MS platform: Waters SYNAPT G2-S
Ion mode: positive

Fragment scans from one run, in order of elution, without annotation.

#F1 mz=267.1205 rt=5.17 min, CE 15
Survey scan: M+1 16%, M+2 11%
High, above 33% of base peak: m/z 111.0822 129.0670 132.9022 141.0618 148.9228 157.8915 160.8799 166.0614 166.9389 209.9407 213.8319 227.2124 241.0771 262.7043

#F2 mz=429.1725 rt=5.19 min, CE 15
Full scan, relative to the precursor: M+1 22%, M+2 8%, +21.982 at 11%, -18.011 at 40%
High, above 33% of base peak: m/z 147.9967 199.1513 242.0768 253.1432
Mid, 8-33%: m/z 191.0839 253.0817 253.1335 281.8469 323.1193 327.8063 331.1062 337.1825 337.2458 378.3888

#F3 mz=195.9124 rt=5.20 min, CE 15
High, above 33% of base peak: m/z 111.0126 114.9669 120.9400 128.0585 138.9630 185.0300
Mid, 8-33%: m/z 108.0509 113.9413 136.9321 137.0854 169.0995

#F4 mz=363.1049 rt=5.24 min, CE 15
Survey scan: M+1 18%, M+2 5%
High, above 33% of base peak: m/z 123.0090 125.0215 155.9604 160.9724 187.9945 189.0710 200.9958 231.1189 280.1618 290.0402 307.8648 323.0904 343.7558 345.1674

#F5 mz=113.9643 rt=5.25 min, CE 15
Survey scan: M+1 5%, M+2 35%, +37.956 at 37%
High, above 33% of base peak: m/z 113.0371

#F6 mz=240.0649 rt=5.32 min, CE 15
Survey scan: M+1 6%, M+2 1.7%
High, above 33% of base peak: m/z 131.0848 132.9064 135.1201 143.0842 151.0761 151.9169 157.0622 166.0789 174.0120 223.0103
Mid, 8-33%: m/z 116.0606 175.0486 185.0298 224.1216

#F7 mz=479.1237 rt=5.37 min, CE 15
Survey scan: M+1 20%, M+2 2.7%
High, above 33% of base peak: m/z 303.0905 304.0933 479.1268
Mid, 8-33%: m/z 153.0255 165.0210 191.0386 192.0729 229.0512 243.0981 288.1083 303.1165 307.0921 321.0995 435.4507

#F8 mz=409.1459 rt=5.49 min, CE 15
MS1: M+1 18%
High, above 33% of base peak: m/z 224.0936 233.1150 235.1290 239.1182
Mid, 8-33%: m/z 153.0368 210.0954 217.0874 217.1072 224.0979 234.1153 235.1357 246.1295 342.8340 362.7769

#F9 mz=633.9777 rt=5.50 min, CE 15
High, above 33% of base peak: m/z 151.9577 177.1076 214.1692 241.1333 272.9874 415.7756 423.1329 442.9363 469.0576 508.5794 541.2504 552.9312 581.7701 603.2917

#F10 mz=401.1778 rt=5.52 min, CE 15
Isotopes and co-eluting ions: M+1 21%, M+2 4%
High, above 33% of base peak: m/z 109.9812 119.0150 124.0101 133.9825 136.0110 147.1147 159.0432 230.1141 233.0894 238.2467 253.1166 274.1184 342.1490 345.1211

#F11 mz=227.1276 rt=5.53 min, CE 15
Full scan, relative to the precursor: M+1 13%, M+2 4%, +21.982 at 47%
High, above 33% of base peak: m/z 129.0718 130.9008 133.1029 135.1023 141.0684 145.9316 167.9169 170.8912 172.0537 174.8551 181.0966 189.1135 190.9386 217.8453

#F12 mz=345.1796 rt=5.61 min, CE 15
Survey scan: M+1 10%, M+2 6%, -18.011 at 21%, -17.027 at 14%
High, above 33% of base peak: m/z 183.0780 273.1673
Mid, 8-33%: m/z 110.9766 135.0799 140.9849 159.0446 204.8367 226.9019 229.9573 232.8319 274.1691 291.0421 293.0853 327.1647

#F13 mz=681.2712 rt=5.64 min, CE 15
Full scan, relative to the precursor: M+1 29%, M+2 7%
High, above 33% of base peak: m/z 361.0735 681.2729
Mid, 8-33%: m/z 362.0762
Low, below 8%: m/z 203.0537

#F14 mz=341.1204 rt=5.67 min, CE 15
High, above 33% of base peak: m/z 139.9793 145.1017 147.9993 163.9917 177.1232 204.1424 207.1110 211.1494 219.0875 273.1714 279.2108 280.0861 284.0914 306.1660

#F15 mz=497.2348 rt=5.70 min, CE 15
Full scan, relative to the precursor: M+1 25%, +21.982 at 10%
High, above 33% of base peak: m/z 321.2045
Mid, 8-33%: m/z 322.2040 323.1805
Low, below 8%: m/z 136.0748 172.9440 192.1035 231.7904 319.7815 323.1650 324.0810 325.1029 334.0501 348.3211 357.9024

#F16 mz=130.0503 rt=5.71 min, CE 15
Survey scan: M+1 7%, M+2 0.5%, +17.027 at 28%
High, above 33% of base peak: m/z 115.9626

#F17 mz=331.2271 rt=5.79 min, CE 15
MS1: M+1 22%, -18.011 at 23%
High, above 33% of base peak: m/z 117.0739 128.0621 131.0875 134.1035 143.0839 145.1018 147.0447 149.9044 161.0974 173.0967 179.0839 213.1290 214.9906 237.1283

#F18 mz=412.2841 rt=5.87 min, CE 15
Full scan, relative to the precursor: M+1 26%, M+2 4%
High, above 33% of base peak: m/z 112.9559 149.1309 152.8537 159.1173 209.1342 212.0506 217.1079 235.1320 237.1452 237.1889 238.1874 315.3539 343.1863 412.2859

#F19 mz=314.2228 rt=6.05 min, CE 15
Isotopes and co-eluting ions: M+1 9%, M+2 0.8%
High, above 33% of base peak: m/z 105.0692 124.1199 126.9723 131.0835 131.0885 142.0796 143.0832 150.0961 152.0643 153.0213 156.0632 159.1197 160.0450 191.0356

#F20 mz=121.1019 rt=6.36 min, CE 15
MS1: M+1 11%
High, above 33% of base peak: m/z 112.9858

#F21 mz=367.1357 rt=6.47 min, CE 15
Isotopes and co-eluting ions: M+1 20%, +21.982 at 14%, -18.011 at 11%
High, above 33% of base peak: m/z 107.0875 119.0804 126.0211 160.0552 167.0880 172.0886 180.0836 180.1038 199.0193 199.0286 200.0844 203.0696 333.1794 334.2199

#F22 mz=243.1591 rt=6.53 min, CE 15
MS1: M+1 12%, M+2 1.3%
High, above 33% of base peak: m/z 105.0712 112.0238 117.0689 129.0681 131.0883 145.0999 153.1309 159.1203 184.1122 186.1264 191.0715 202.0801 203.0835 215.1076

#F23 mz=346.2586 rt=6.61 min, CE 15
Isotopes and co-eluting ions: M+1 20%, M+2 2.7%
High, above 33% of base peak: m/z 346.2570
Mid, 8-33%: m/z 144.1015
Low, below 8%: m/z 107.0854 133.0513 145.0508 145.1025 147.0442 147.1160 167.1365 167.1427 188.0371 193.1604 195.0253 239.0974

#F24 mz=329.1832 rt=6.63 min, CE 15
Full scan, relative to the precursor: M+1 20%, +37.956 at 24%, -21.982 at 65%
High, above 33% of base peak: m/z 119.0884 121.0991 131.0863 165.0731 184.1302 211.1462 213.1267 242.0544 285.1861 317.1036 329.1841
Mid, 8-33%: m/z 132.0539 271.0621 297.1896

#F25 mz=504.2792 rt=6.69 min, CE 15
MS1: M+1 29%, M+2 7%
High, above 33% of base peak: m/z 329.1720 504.2820
Mid, 8-33%: m/z 141.0710 169.0646 227.0729 269.1722 329.2062 330.1753
Low, below 8%: m/z 149.1310 327.1606 328.2530 329.1370 330.1689 331.1803

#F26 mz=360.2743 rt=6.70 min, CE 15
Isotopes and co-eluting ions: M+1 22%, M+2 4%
High, above 33% of base peak: m/z 105.0707 137.0957 141.0704 147.0432 158.1234 170.1924 195.1196 217.0025 235.1329 239.0545 259.0824 280.1346 303.2402 337.0647

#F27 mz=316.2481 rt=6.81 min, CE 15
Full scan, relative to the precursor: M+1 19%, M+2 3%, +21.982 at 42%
High, above 33% of base peak: m/z 109.1009 115.0542 121.0060 135.1189 144.1038 161.1384 181.1008 316.2500
Mid, 8-33%: m/z 123.0408 130.0770 131.0879 157.1011 165.0686 198.0945

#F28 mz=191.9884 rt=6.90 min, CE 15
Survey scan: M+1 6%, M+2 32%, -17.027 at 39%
High, above 33% of base peak: m/z 107.0496 110.0617 110.0708 112.0054 115.0550 117.0713 121.9911 134.0691 135.0444 149.9939 167.0851 167.1172 179.0814
Mid, 8-33%: m/z 120.9960

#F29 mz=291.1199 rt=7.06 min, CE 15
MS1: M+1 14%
High, above 33% of base peak: m/z 123.0443 128.0623 133.0991 136.9692 141.0689 173.1331 175.1092 205.0547 212.1059 215.1805 231.1047 237.0336 247.1351 255.2159

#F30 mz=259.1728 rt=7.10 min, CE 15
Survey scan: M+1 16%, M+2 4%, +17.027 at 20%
High, above 33% of base peak: m/z 118.0645 131.0890 166.0866 170.0960 189.0715 216.0853 217.1359 229.1068
Mid, 8-33%: m/z 101.0418 146.0958 161.0651 175.0369 201.0866 203.1139

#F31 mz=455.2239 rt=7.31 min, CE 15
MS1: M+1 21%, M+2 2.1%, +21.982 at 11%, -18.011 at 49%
High, above 33% of base peak: m/z 126.0249 137.1320 145.1029 194.1601 261.1827 281.2502 283.1383 297.0837 302.1410 315.0065 337.2151 401.2300 415.2836 435.2005

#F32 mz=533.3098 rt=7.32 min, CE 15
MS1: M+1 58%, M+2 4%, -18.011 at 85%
High, above 33% of base peak: m/z 359.2171
Mid, 8-33%: m/z 358.2985 360.2183 361.2373 495.2982 516.3167
Low, below 8%: m/z 142.0794 147.1162 302.9204 357.2115 358.2911 368.8637 377.1145 396.0808

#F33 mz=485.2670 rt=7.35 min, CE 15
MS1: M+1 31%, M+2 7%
High, above 33% of base peak: m/z 162.1142
Mid, 8-33%: m/z 103.0395 162.1094 316.0392 426.1893 426.1987
Low, below 8%: m/z 117.0045 135.8598 194.1807 201.9824 211.7498 274.9693 279.9801 447.2134

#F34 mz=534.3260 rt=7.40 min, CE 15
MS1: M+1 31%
High, above 33% of base peak: m/z 105.0693 119.0867 186.1343 187.1502 190.1633 256.1599 352.7262 359.2583 361.2354 429.2795 450.9516 452.1836 517.3162 518.0912

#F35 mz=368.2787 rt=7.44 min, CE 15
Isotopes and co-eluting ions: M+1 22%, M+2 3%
High, above 33% of base peak: m/z 107.0892 123.0033 192.0456 225.9315 240.8458 254.0862 294.1379 300.1492 303.2323 306.1749 346.9308 347.1960 364.9664 368.2753

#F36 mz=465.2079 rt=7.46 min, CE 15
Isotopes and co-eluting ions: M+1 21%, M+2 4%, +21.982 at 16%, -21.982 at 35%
High, above 33% of base peak: m/z 157.0992 161.1371 173.0967 175.1501 185.1357 199.1501 248.0125 285.1498 289.1765 293.2121 354.1758 358.2366 405.1707 447.2390

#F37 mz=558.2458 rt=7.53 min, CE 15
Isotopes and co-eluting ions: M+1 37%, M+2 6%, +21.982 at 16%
High, above 33% of base peak: m/z 381.2641 438.2874 438.2992 439.2988
Mid, 8-33%: m/z 135.1155 142.9362 284.1078 343.1231 367.2970 373.2833 439.2890 457.1750 460.2796 517.2233

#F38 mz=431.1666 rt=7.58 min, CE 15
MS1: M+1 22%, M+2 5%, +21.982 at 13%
High, above 33% of base peak: m/z 120.0891 122.9753 135.0845 142.9415 157.1052 159.1197 173.0301 173.1290 197.1340 349.1003 349.1869 360.9431 391.3193 414.1547

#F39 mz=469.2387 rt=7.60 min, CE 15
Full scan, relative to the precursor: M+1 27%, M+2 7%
High, above 33% of base peak: m/z 118.9724 145.0678 197.1157 199.0193 320.1119 369.1241 395.2548 395.9841 447.2376 452.2719
Mid, 8-33%: m/z 235.1095 248.8532 257.1894 394.8893

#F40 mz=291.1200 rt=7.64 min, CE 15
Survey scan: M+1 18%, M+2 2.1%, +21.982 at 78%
High, above 33% of base peak: m/z 105.0707 108.0804 142.0768 161.0969 161.1359 162.9080 166.0725 171.1839 188.9176 195.0404 218.1323 251.1755 252.0752 261.1194

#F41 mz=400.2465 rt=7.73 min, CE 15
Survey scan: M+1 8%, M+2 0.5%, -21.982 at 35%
High, above 33% of base peak: m/z 400.2478
Mid, 8-33%: m/z 127.0242 131.0860 132.0899 151.9509 156.0063 171.1199 181.1019 188.0717 204.9492 215.1860 272.7458 286.0974 286.2369

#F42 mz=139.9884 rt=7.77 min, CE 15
High, above 33% of base peak: m/z 107.8840

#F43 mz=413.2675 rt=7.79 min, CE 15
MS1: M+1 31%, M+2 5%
High, above 33% of base peak: m/z 124.9874 133.1030 151.0776 161.1355 163.8396 170.9436 195.9904 243.0215 260.1096 310.8303 327.8728 332.1026 353.1429 407.8906

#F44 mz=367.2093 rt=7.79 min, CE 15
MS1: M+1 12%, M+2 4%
High, above 33% of base peak: m/z 220.0866 246.2367
Mid, 8-33%: m/z 109.1004 110.9323 126.9708 143.0713 148.0467 158.0785 161.0950 229.0615 242.1544 300.2032 303.1305 367.2086

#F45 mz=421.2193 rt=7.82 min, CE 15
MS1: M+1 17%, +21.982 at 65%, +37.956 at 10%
High, above 33% of base peak: m/z 117.0103 129.0973 145.9938 162.0031 191.8413 205.0177 233.0451 237.1987 242.2254 246.0527 251.0580 287.0169 373.3808 417.4620

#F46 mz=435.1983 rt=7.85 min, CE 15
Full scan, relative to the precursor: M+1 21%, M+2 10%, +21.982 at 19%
High, above 33% of base peak: m/z 170.9924 214.0237 244.1319 259.1647 259.1729 260.1644 320.0449 351.9425 355.2457 378.8147
Mid, 8-33%: m/z 155.0529 194.1189 249.0257 260.1706

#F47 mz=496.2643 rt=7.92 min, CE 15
High, above 33% of base peak: m/z 224.8622 280.9670 294.7637 321.2328 321.2777 321.2896 323.1804 326.0936 345.8545 351.1781 358.1996 456.8347 470.8534 478.9471

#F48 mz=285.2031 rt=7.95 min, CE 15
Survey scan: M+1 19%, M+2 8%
High, above 33% of base peak: m/z 285.2052
Mid, 8-33%: m/z 117.9604 131.0609 161.0153 179.8661 207.8343 214.1747 239.8927 243.1810 254.2905 256.0940 256.2023 256.2177 257.1757

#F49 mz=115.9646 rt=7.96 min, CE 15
High, above 33% of base peak: m/z 110.7187

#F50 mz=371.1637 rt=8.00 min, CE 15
High, above 33% of base peak: m/z 123.0785 133.1004 135.1145 157.1025 174.0993 216.0716 219.1705 233.1500 255.1607 255.2306 310.9901 335.2237 339.1497 354.8853

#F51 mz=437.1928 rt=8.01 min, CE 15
High, above 33% of base peak: m/z 184.8898 184.9813 186.8909 194.0770 278.0732 369.7325 380.0852 383.3161 392.8245
Mid, 8-33%: m/z 107.0852 123.9249 342.8824 344.9081 366.8579

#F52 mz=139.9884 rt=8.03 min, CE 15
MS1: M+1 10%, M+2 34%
High, above 33% of base peak: m/z 100.8929 100.9189 102.8939 107.9420 110.9141 112.9512 122.0517 122.9827 123.1185 124.9708 126.1017 135.1637 136.8250
Mid, 8-33%: m/z 112.9465

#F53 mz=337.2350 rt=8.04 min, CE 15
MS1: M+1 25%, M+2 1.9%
High, above 33% of base peak: m/z 120.0818 127.0343 127.0734 139.9566 156.0463 160.1211 189.8712 205.9796 221.8811 230.1462 254.0983 289.8354 337.2315 337.2374

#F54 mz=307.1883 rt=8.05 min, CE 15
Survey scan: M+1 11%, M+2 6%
High, above 33% of base peak: m/z 107.0876 140.8993 156.8917 184.8908 209.9601 210.8832 244.7356 250.9014 251.8225 307.1878
Mid, 8-33%: m/z 155.9834 192.8710 228.8815 243.2116

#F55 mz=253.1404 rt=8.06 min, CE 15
High, above 33% of base peak: m/z 115.9645 118.0652 133.1016 142.0769 145.1023 159.1145 171.1124 172.0857 186.0861 187.1494 189.8731 196.1260 213.0536 227.1089

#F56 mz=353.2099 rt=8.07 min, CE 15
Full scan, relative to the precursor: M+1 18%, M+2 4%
High, above 33% of base peak: m/z 120.8928 156.0916 164.8721 216.8562 218.1198 226.1575 236.1143 294.2388
Mid, 8-33%: m/z 135.9832 145.1021 295.1490 306.0438

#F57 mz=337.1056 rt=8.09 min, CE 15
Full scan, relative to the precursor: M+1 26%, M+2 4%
High, above 33% of base peak: m/z 117.1282 119.0864 127.0357 171.1181 187.1205 201.1615 206.8273 217.1572 226.0556 237.0292 302.2105 303.0043 306.8180 314.1779

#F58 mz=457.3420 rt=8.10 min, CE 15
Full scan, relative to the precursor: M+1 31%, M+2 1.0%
High, above 33% of base peak: m/z 457.3405
Mid, 8-33%: m/z 195.1154 217.0526 242.0018 264.1407 268.0052 279.2273 348.9662 350.2208 378.2786 380.7367 415.2871 424.3580 443.2291

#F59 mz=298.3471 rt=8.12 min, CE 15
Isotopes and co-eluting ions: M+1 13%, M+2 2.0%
High, above 33% of base peak: m/z 133.0491 135.0706 141.0705 155.8689 168.9550 177.8588 181.0888 184.0078 200.1186 227.0667 269.2194 294.3387 298.3428
Mid, 8-33%: m/z 214.9017

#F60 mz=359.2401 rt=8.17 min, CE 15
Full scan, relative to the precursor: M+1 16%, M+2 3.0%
High, above 33% of base peak: m/z 359.2404
Low, below 8%: m/z 119.0140 123.9175 134.8455 163.0977 164.0867 218.9640 219.2367 241.1660 259.9476 290.2148 307.7877 322.3018 332.7642

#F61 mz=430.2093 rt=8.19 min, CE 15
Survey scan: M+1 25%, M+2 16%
High, above 33% of base peak: m/z 144.0919 147.9675 154.0632 157.9384 158.9680 179.1161 184.8860 201.1674 271.8484 287.2750 311.2724 331.2808 352.0878 430.2115

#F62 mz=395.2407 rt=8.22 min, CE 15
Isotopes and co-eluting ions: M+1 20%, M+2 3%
High, above 33% of base peak: m/z 395.2393
Mid, 8-33%: m/z 140.1427 202.9196 208.9817 242.9371 244.9171 266.2703 268.7174 273.7457 329.7448 336.1476 347.0085 349.4000 371.2509

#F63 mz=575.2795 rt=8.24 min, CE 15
High, above 33% of base peak: m/z 399.2502 575.2803
Mid, 8-33%: m/z 400.2560 495.2271 495.2371
Low, below 8%: m/z 333.1250 363.3040 393.8699 401.2606 457.3848 492.5660 495.2196 517.1774 535.2148

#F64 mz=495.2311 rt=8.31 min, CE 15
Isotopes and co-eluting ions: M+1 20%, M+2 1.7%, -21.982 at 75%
High, above 33% of base peak: m/z 158.9613 274.7973 289.0321 298.8659 311.0807 313.1541 354.8770 356.8064 362.8460 416.7397 477.2249 479.3325 495.2305

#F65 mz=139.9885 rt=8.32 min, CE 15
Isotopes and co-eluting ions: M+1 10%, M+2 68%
High, above 33% of base peak: m/z 128.0645

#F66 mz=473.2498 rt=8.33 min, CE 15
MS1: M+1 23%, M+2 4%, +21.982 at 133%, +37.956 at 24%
High, above 33% of base peak: m/z 158.1605 164.9180 183.1040 197.1216 218.8417 283.2631 297.2365 297.2454 375.2158 415.2202 415.7222 425.2821 426.7788

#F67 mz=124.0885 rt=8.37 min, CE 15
High, above 33% of base peak: m/z 112.4969 115.2365 119.9884

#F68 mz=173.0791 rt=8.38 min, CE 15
High, above 33% of base peak: m/z 115.0559 133.0677 141.0725 144.0794 150.0490 159.0648

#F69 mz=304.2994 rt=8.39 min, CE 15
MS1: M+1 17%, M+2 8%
High, above 33% of base peak: m/z 114.9856 121.1019 136.0230 141.0695 149.1336 153.0917 155.0879 159.0814 224.8775 250.1014 254.0901 259.1736 279.1676 304.3035

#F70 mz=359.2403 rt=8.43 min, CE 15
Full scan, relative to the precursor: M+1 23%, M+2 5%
High, above 33% of base peak: m/z 359.2414
Mid, 8-33%: m/z 119.0854 153.0260 185.0513 185.0605 210.1102 220.1035 244.0296 249.2327 278.8974 314.2495 315.0900 337.2924 344.1729

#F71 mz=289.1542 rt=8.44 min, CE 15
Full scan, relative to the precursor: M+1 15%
High, above 33% of base peak: m/z 122.0915 133.1004 160.0862 179.0032 236.0718 248.1299 282.0919

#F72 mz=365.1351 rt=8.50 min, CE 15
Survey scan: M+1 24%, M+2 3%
High, above 33% of base peak: m/z 212.9104 231.1695 250.8416 259.2721 268.1756 270.2538 279.9727 283.9996 307.9008 312.3428 365.1354
Mid, 8-33%: m/z 118.1554 226.8920 335.1386

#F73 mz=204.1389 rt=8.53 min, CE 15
High, above 33% of base peak: m/z 105.0696 122.9632 124.9640 145.0751 158.0290 165.1246 176.1076 188.1530

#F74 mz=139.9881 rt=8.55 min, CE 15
High, above 33% of base peak: m/z 101.8750 101.9292 103.9982 108.9747 110.9577 111.9224 115.0558 116.9800 122.1259 126.0137 126.8312 133.0248 134.0304 138.0070

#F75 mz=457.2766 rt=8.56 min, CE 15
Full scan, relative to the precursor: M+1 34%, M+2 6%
High, above 33% of base peak: m/z 112.1515 128.9529 284.2656 311.2950 319.2870 342.8230 347.0250 365.9803 390.7727 394.7466 410.7470 413.6611 426.9550 438.1683

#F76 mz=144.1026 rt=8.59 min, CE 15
High, above 33% of base peak: m/z 144.1007 144.1059
Mid, 8-33%: m/z 103.9549

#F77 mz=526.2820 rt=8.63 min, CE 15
High, above 33% of base peak: m/z 315.8257 359.7296 526.2787
Mid, 8-33%: m/z 126.9404 150.1968 197.0295 295.9320 330.9292 354.3470 361.0438 379.6721 386.1908 388.7884 395.1820

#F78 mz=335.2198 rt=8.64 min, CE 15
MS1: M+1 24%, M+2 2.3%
High, above 33% of base peak: m/z 140.0703 205.1240 213.0960 224.9227 335.2238
Mid, 8-33%: m/z 109.1006 118.8730 136.9878 243.9476 255.0728 257.0803 262.7182 277.8462 310.6895

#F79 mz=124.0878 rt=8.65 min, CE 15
High, above 33% of base peak: m/z 111.4861 113.5086

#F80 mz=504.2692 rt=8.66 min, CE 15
High, above 33% of base peak: m/z 119.0885 184.9789 212.9858 238.9150 246.0377 292.0968 310.0509 321.0456 337.9290 371.1707 385.1827 425.2857 431.2336 504.2663

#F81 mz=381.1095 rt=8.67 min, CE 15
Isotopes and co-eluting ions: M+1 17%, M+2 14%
High, above 33% of base peak: m/z 123.0457 124.9879 184.8889 199.1506 245.2262 297.1676 322.9110 340.1684
Mid, 8-33%: m/z 185.8910 209.9109 315.1920

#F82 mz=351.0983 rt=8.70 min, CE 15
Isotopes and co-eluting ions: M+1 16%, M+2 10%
High, above 33% of base peak: m/z 110.9623 114.0406 118.8682 122.9895 159.0404 189.0543 192.1372 229.0294 245.0658 276.3010 324.0102 328.9181 345.9047 351.0981

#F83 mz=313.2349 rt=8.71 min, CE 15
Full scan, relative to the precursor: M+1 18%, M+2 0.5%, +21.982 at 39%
High, above 33% of base peak: m/z 121.0308 149.0242
Mid, 8-33%: m/z 131.0740 141.0709 150.0290 150.9700 178.9628 196.9798 207.0892 212.0792 233.1712 235.0270 270.7691 313.2338

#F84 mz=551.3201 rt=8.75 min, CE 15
High, above 33% of base peak: m/z 551.3219
Mid, 8-33%: m/z 201.2570
Low, below 8%: m/z 244.1738 268.1430 280.8430 311.8404 316.7230 352.7696 363.1654 385.3795 432.7061 460.2948 477.2536 504.9009

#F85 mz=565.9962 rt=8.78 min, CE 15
High, above 33% of base peak: m/z 158.9640 166.0754 182.0009 184.9555 234.9796 257.1333 284.9447 301.9095 316.1949 323.8574 346.2561 357.2698 425.4256 440.1379

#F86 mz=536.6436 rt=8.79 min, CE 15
High, above 33% of base peak: m/z 536.6445
Mid, 8-33%: m/z 182.8703 186.9135 218.0809 234.9823 271.1452 282.0474 336.8754 352.7690 354.1019 361.2290 411.2151 443.6845 465.2411

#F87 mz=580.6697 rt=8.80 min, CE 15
High, above 33% of base peak: m/z 202.8702 301.1392 302.1468
Mid, 8-33%: m/z 135.0283 244.8700 252.8728 266.8688 280.9624 309.8830 324.1490 342.8367 477.3049 498.7695 559.3874

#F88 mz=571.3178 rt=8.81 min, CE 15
High, above 33% of base peak: m/z 185.1226 234.9007 301.1415 311.2912 311.2997 312.2967 312.3082 331.9981 360.9036 389.2494 422.7252 447.2735 474.3071 545.2983

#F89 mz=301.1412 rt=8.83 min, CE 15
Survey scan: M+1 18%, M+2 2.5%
High, above 33% of base peak: m/z 132.8963 145.9690 181.9263 183.9916 187.0330 189.0800 204.9538 213.9725 225.9624 229.2806 232.8397 267.1935 272.6991 273.0941

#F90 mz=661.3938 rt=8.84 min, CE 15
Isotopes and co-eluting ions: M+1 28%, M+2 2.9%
High, above 33% of base peak: m/z 661.3918
Low, below 8%: m/z 128.9517 182.1750 401.1525 462.2285 502.7145 540.3467 545.8766 569.8711 588.3378 597.1247 603.9878 618.3748 657.3580

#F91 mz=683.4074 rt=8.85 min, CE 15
High, above 33% of base peak: m/z 683.4032
Mid, 8-33%: m/z 111.0422 112.8977 264.7900 322.9638 380.9908 427.0059 471.2139 498.6833 525.7263 594.2607 617.8549
Low, below 8%: m/z 138.0561 196.8700
